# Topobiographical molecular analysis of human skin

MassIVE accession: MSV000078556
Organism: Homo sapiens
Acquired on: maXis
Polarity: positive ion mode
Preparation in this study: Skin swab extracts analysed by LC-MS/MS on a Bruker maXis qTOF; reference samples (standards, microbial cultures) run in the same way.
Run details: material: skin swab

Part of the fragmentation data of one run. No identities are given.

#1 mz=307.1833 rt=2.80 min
105.0729 85
139.0150 40
191.1061 43
199.1519 40
204.0755 40
213.0571 38
251.1346 41
289.1400 59
292.1787 56
305.1407 100

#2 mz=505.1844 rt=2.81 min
114.0620 39
120.0505 35
137.0620 46
181.0511 100
209.1167 38
217.1102 41
369.1086 34
427.9721 38
439.1085 37
502.1137 73

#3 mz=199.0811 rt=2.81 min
109.0640 13
109.1005 14
123.0462 23
123.0823 12
125.0232 24
140.0458 100
155.0716 29
167.0307 13
179.1062 12
181.0523 18

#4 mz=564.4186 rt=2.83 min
133.0864 29
177.1121 18
221.1351 11
265.1628 12
337.1030 20
387.1407 10
459.2847 8
503.3057 9
547.3323 100
548.3337 23

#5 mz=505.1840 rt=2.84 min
121.0999 16
133.1008 37
135.0773 16
137.0957 38
191.1425 43
192.1440 15
209.1518 100
210.1519 28
265.1409 18
285.1310 16

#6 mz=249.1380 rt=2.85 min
115.0545 53
128.0610 50
129.0700 54
141.0722 41
144.0554 66
187.0745 100
189.0911 70
221.1135 61
233.0815 96
233.1172 41

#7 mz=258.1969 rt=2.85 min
99.0435 39
107.0427 37
125.1157 37
132.0648 100
141.0691 41
160.0631 53
186.0494 43
207.1382 53
223.1325 54
226.1498 37

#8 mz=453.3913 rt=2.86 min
100.1117 34
111.0434 7
182.1548 24
226.1906 8
227.0904 13
235.1267 9
239.0890 100
240.0958 8
435.3299 35
436.3350 13

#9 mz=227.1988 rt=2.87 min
109.1005 35
123.0802 20
127.1125 19
151.1109 22
191.1424 24
209.1165 26
209.1533 100
210.1528 28
213.1786 25
225.1102 36

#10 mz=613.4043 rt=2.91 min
123.0801 55
131.0492 57
251.0872 53
367.1092 59
463.1487 63
501.6053 59
520.5010 61
557.3188 100
610.3979 55
611.2651 74

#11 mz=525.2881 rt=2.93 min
137.0596 95
163.0744 31
181.0491 20
267.1561 35
283.1134 32
295.1330 68
327.1592 100
328.1629 32
345.1685 36
365.1340 33

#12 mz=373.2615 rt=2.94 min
105.0734 10
109.1005 19
135.1148 29
175.1482 12
193.1588 22
194.1612 13
209.1536 100
211.1698 72
212.1687 15
235.0662 15

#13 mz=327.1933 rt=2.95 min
103.0542 15
107.0708 27
137.0598 14
141.0683 11
151.0721 11
163.1329 100
164.1388 24
171.0979 11
295.1304 11
325.2006 17

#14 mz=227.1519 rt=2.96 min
109.1019 28
123.0782 22
125.0947 53
127.1129 19
133.1022 21
151.1109 64
171.1010 25
173.1315 20
191.1427 40
209.1538 100

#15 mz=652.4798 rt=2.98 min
177.1158 18
181.0481 16
221.1396 26
285.1371 16
337.1044 69
338.1056 20
393.1862 25
394.1866 16
635.3810 100
636.3860 38

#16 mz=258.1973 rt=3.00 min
105.0389 100
132.0663 81
149.0559 79
154.1230 79
177.1267 59
183.1030 77
197.1133 96
199.1347 91
211.1320 68
249.1188 60

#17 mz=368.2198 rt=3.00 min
136.0497 13
148.0506 26
149.0573 25
185.1129 10
218.1294 27
236.1391 100
237.1479 12
335.1962 11
365.1379 11
366.1403 28

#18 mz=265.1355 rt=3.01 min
115.0541 12
145.0644 18
173.0593 61
190.0621 31
203.0702 15
205.0865 100
206.0883 11
209.1163 22
217.0866 26
235.0941 11

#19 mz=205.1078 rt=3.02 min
101.0411 13
102.0459 41
115.0539 24
117.0693 40
127.0530 12
129.0483 12
145.0645 61
155.0591 20
173.0594 100
190.0607 62

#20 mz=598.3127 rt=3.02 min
145.0650 18
167.0699 22
173.0598 26
190.0618 24
205.0849 58
235.0961 30
265.1067 100
266.1137 22
330.1126 16
401.1574 46

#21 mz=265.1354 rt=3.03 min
115.0543 25
145.0640 25
173.0593 88
174.0627 17
190.0621 41
203.0705 21
205.0860 100
209.1170 26
217.0861 48
249.1459 18

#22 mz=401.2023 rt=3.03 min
185.1136 65
205.0832 35
211.0948 51
217.0849 100
239.0886 42
247.0773 34
351.1255 58
371.1475 40
383.1471 83
384.1487 40

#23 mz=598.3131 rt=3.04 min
167.0692 22
190.0634 34
205.0860 54
235.0954 56
245.0685 23
265.1067 100
266.1096 17
383.1498 20
401.1599 53
415.1644 32

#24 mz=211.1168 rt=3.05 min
109.0993 46
121.0637 51
133.1009 54
135.0821 42
147.1191 58
149.0602 100
149.0948 61
167.0696 51
191.0455 45
192.0940 63

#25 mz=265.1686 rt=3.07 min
139.1096 23
145.0646 28
147.0451 19
173.0578 19
189.1254 24
190.0604 28
205.0843 68
209.1164 100
217.0869 31
249.1484 47

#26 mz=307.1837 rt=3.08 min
109.0620 42
120.0810 40
163.1136 67
166.0905 45
205.1251 48
206.1285 43
215.1004 45
217.1092 52
291.1283 50
305.1349 100

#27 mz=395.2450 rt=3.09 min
110.9807 44
133.0851 36
137.0946 36
165.1336 36
185.1143 47
233.0795 42
242.0676 45
268.0946 44
367.1499 38
393.1878 100

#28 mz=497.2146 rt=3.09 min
107.0486 64
161.0957 23
187.1086 23
281.1517 98
283.1569 26
299.1634 39
300.1674 21
317.1730 36
337.1043 100
338.1071 28

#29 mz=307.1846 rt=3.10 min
99.0455 44
107.0510 41
110.9765 50
121.0657 40
192.1520 38
198.2046 38
224.0943 62
235.1389 40
291.1938 40
305.1377 100

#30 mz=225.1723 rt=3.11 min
95.0854 8
99.0444 9
137.0959 13
139.1130 7
147.1158 10
149.0947 12
189.1290 11
207.1388 100
208.0714 7
208.1425 20
